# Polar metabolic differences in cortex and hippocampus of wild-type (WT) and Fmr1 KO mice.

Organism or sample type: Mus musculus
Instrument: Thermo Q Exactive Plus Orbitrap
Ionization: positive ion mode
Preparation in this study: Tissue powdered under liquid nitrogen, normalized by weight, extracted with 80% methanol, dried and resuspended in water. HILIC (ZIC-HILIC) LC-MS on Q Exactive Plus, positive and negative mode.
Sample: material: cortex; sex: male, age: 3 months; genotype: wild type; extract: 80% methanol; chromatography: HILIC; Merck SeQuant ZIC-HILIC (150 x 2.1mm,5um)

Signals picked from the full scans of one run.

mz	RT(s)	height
884.472	681	4.4e5
987.761	681	3.0e5
840.700	681	2.9e5
606.084	681	2.4e5
885.104	681	2.3e5
934.830	681	2.2e5
932.608	681	2.1e5
935.716	681	1.8e5
886.786	681	1.8e5
930.496	681	1.7e5
839.648	681	1.6e5
800.667	681	1.5e5
985.055	681	1.2e5
406.145	681	1.2e5
885.735	681	1.2e5
886.892	681	1.2e5
990.348	681	1.1e5
103.740	681	9.1e4
934.221	682	3.7e5
840.399	682	3.4e5
932.719	682	3.4e5
840.650	682	3.0e5
935.938	682	2.3e5
931.330	682	1.9e5
991.231	682	1.9e5
985.878	682	1.7e5
800.380	682	1.6e5
934.554	682	1.6e5
986.290	682	1.3e5
936.331	682	1.3e5
989.527	682	1.1e5
984.935	682	1.1e5
932.109	682	1.0e5
987.172	682	9.2e4
164.128	682	8.3e4
233.149	682	8.0e4
935.442	682	6.2e4
840.298	684	2.7e5
936.164	684	1.8e5
990.114	684	1.6e5
934.718	684	1.3e5
930.940	684	1.1e5
935.277	684	1.0e5
126.022	684	8.9e4
144.138	684	8.1e4
988.290	685	5.0e5
884.419	685	3.8e5
933.442	685	3.6e5
933.051	685	2.2e5
936.277	685	1.8e5
934.331	685	1.8e5
991.291	685	1.8e5
933.330	685	1.7e5
486.063	685	1.5e5
527.034	685	1.4e5
885.892	685	1.3e5
628.067	685	8.6e4
129.139	685	7.6e4
95.061	685	6.2e4
330.073	687	1.8e5
800.475	687	1.7e5
989.700	687	1.4e5
191.139	688	2.7e5
739.233	690	2.8e5
792.533	691	6.4e5
821.885	691	4.6e5
715.837	691	3.5e5
672.818	691	3.3e5
853.574	691	3.2e5
924.580	691	2.9e5
653.030	691	2.3e5
694.311	691	2.2e5
765.343	693	5.8e5
821.922	693	5.6e5
716.193	693	4.5e5
964.690	693	4.4e5
693.498	693	4.2e5
739.697	693	4.1e5
739.665	693	4.0e5
672.575	693	3.5e5
616.722	693	2.3e5
764.895	693	1.7e5
693.121	693	1.5e5
715.870	694	6.4e5
672.757	694	6.1e5
821.849	694	6.0e5
672.636	694	6.0e5
716.225	694	5.6e5
853.534	694	5.2e5
672.697	694	5.1e5
821.960	694	5.1e5
792.784	694	4.9e5
822.035	694	4.7e5
887.676	694	4.4e5
792.748	694	4.3e5
853.459	694	4.3e5
672.788	694	4.2e5
672.666	694	4.2e5
652.999	694	4.0e5
715.449	694	3.8e5
716.129	694	3.7e5
822.073	694	3.6e5
672.544	694	3.6e5
634.257	694	3.1e5
887.636	694	3.1e5
693.905	694	2.8e5
765.170	694	2.8e5
765.134	694	2.6e5
964.646	694	2.6e5
765.517	694	2.4e5
764.687	694	2.2e5
218.150	694	1.9e5
276.155	694	1.5e5
739.731	696	6.4e5
693.717	696	5.8e5
792.641	696	5.7e5
672.727	696	5.6e5
821.812	696	4.7e5
924.663	696	4.4e5
693.812	696	4.0e5
652.853	696	3.5e5
792.497	696	3.4e5
652.941	696	3.1e5
634.344	696	2.9e5
693.843	696	2.9e5
792.819	696	2.8e5
715.803	696	2.4e5
821.773	696	2.2e5
115.087	696	2.0e5
739.264	696	1.6e5
792.604	697	6.5e5
765.274	697	6.3e5
887.594	697	5.5e5
693.781	697	5.5e5
792.677	697	4.9e5
716.000	697	4.4e5
792.569	697	4.0e5
853.496	697	4.0e5
964.777	697	3.8e5
792.713	697	3.4e5
652.970	697	3.0e5
765.552	697	2.9e5
887.797	697	2.4e5
693.874	697	2.2e5
715.612	697	1.3e5
652.824	698	5.4e5
765.446	698	4.3e5
765.482	698	4.2e5
716.290	698	3.9e5
742.466	698	3.7e5
718.578	698	3.4e5
887.515	698	3.2e5
768.066	698	2.6e5
696.124	698	2.5e5
924.619	698	2.3e5
740.698	698	2.3e5
116.071	700	6.5e5
133.097	700	6.1e5
924.494	700	4.2e5
768.169	700	4.0e5
424.102	700	2.6e5
742.531	700	2.2e5
718.643	700	1.9e5
924.370	700	1.9e5
718.740	700	1.8e5
768.203	700	1.7e5
672.606	701	6.5e5
792.462	701	3.6e5
674.999	701	3.1e5
696.216	701	2.7e5
739.632	701	2.4e5
740.597	701	2.3e5
716.610	701	1.9e5
362.985	701	1.7e5
718.450	701	1.5e5
716.258	701	1.4e5
932.554	701	1.4e5
821.998	703	3.6e5
742.500	703	2.2e5
715.482	703	2.1e5
718.710	703	1.4e5
341.003	704	5.5e5
739.432	704	1.7e5
693.157	704	1.6e5
309.095	704	1.1e5
932.830	706	2.0e5
934.165	706	1.8e5
715.386	706	1.8e5
344.974	706	1.4e5
884.946	707	2.8e5
932.774	707	1.4e5
340.019	709	2.6e5
322.993	709	2.5e5
932.940	709	1.3e5
406.145	710	1.5e5
884.894	712	2.6e5
189.135	712	1.5e5
792.821	712	1.3e5
340.063	712	1.1e5
203.007	712	1.1e5
718.546	713	2.3e5
989.056	714	2.7e5
821.850	714	2.0e5
840.499	714	1.5e5
162.132	716	3.6e5
672.786	716	1.2e5
183.110	716	8.0e4
718.579	719	1.2e5
672.605	720	1.7e5
545.965	720	1.2e5
696.219	720	7.6e4
523.998	722	5.1e5
405.009	722	1.1e5
98.097	722	1.0e5
147.076	723	1.4e5
152.057	723	1.2e5
250.038	723	9.1e4
987.765	723	8.5e4
824.811	725	8.6e4
934.884	725	8.0e4
132.089	725	7.9e4
672.728	725	7.7e4
171.100	725	7.4e4
987.936	726	9.2e4
987.699	728	2.0e5
765.379	728	1.5e5
101.060	728	8.2e4
125.038	728	6.1e4
652.882	729	7.7e4
739.967	731	1.6e5
932.832	731	1.1e5
765.480	731	1.0e5
739.899	732	1.7e5
715.931	732	1.4e5
840.697	732	1.3e5
739.933	733	1.3e5
934.219	733	1.3e5
693.748	733	1.1e5
932.720	733	9.1e4
172.116	733	7.1e4
142.948	735	1.6e5
325.160	735	1.5e5
146.980	735	1.4e5
884.999	736	1.1e5
203.150	736	8.4e4
840.397	738	1.4e5
137.060	738	8.4e4
987.584	739	1.9e5
716.032	739	1.8e5
220.925	739	9.4e4
164.930	739	9.0e4
114.128	739	5.5e4
792.605	741	1.2e5
215.154	742	6.2e5
988.878	742	4.4e5
716.063	742	1.5e5
183.186	742	1.2e5
156.158	742	1.0e5
934.275	742	9.8e4
178.035	742	6.3e4
672.543	742	5.5e4
884.577	744	3.4e5
989.053	744	1.4e5
989.760	744	7.9e4
124.087	744	7.2e4
884.946	747	2.2e5
985.875	747	1.1e5
125.071	748	6.5e4
715.936	749	1.3e5
988.290	751	2.5e5
932.663	751	1.9e5
157.170	751	1.8e5
693.623	751	1.5e5
884.787	752	2.9e5
987.524	752	1.1e5
792.712	752	1.0e5
739.933	752	1.0e5
931.217	752	8.3e4
218.186	754	4.5e5
116.107	754	8.2e4
115.087	754	7.3e4
212.106	754	7.2e4
213.160	754	6.0e4
358.200	755	3.8e5
232.165	755	2.8e5
840.602	755	1.6e5
884.366	755	1.1e5
112.076	755	1.0e5
742.565	755	7.6e4
117.102	755	7.2e4
101.108	755	6.9e4
933.440	757	1.7e5
367.134	757	1.5e5
840.300	757	1.4e5
129.102	758	5.8e5
191.103	758	5.0e5
304.066	758	1.7e5
148.110	758	1.2e5
89.060	758	8.7e4
366.040	758	8.1e4
120.102	758	7.6e4
344.058	760	4.8e5
191.077	760	3.7e5
840.499	760	1.4e5
989.114	760	1.0e5
184.181	760	8.4e4
185.069	760	8.1e4
226.086	760	7.2e4
210.108	761	1.4e5
840.548	761	1.2e5
174.124	761	9.6e4
284.961	761	8.7e4
932.830	763	1.5e5
120.089	763	6.7e4
884.417	764	2.5e5
840.399	764	1.7e5
932.770	764	1.5e5
158.165	764	7.2e4
884.471	765	2.3e5
209.075	765	1.1e5
987.701	765	1.0e5
280.162	767	8.5e4
250.051	768	1.5e5
125.071	768	7.8e4
271.143	770	1.2e5
373.321	770	6.2e4
255.097	771	1.8e5
215.154	773	5.3e5
86.097	777	2.8e5
146.980	779	1.2e5
840.548	780	1.5e5
716.096	780	8.4e4
172.170	780	6.3e4
203.006	781	9.1e4
111.044	781	6.9e4
988.465	784	3.9e5
175.110	784	2.2e5
988.524	786	3.7e5
840.600	786	2.0e5
840.499	786	1.4e5
709.953	786	9.8e4
884.471	787	2.2e5
884.576	789	3.6e5
175.111	789	3.0e5
934.109	789	1.7e5
737.803	789	8.0e4
756.883	790	1.4e5
184.073	790	8.4e4
175.142	790	5.7e4
219.083	792	1.5e5
932.995	792	1.3e5
933.108	792	1.0e5
130.098	793	6.0e5
219.109	793	4.0e5
988.349	793	2.9e5
884.996	793	1.8e5
988.288	793	1.8e5
934.220	793	1.6e5
114.103	793	7.5e4
116.071	795	5.6e5
197.101	795	3.8e5
988.936	795	2.9e5
386.206	795	2.6e5
840.448	795	1.7e5
157.108	795	1.3e5
709.765	795	1.1e5
985.933	795	8.0e4
933.941	796	3.6e5
175.125	796	2.8e5
987.701	797	1.2e5
737.872	797	1.1e5
737.937	797	1.1e5
238.115	797	7.1e4
883.677	799	1.1e5
765.309	799	9.1e4
175.131	799	8.0e4
933.774	800	6.2e5
179.090	800	8.4e4
152.057	800	6.5e4
175.129	802	2.0e5
840.496	802	1.8e5
260.171	802	1.3e5
884.946	802	1.2e5
884.523	803	3.1e5
122.076	803	9.1e4
932.830	805	1.5e5
933.442	805	1.0e5
932.715	806	1.5e5
175.131	806	6.7e4
160.076	808	2.8e5
934.052	808	2.4e5
840.447	808	1.2e5
215.154	809	5.7e5
933.496	809	2.3e5
884.419	809	1.7e5
934.164	809	1.4e5
158.083	809	1.1e5
746.476	809	1.0e5
94.066	809	7.5e4
934.107	811	1.8e5
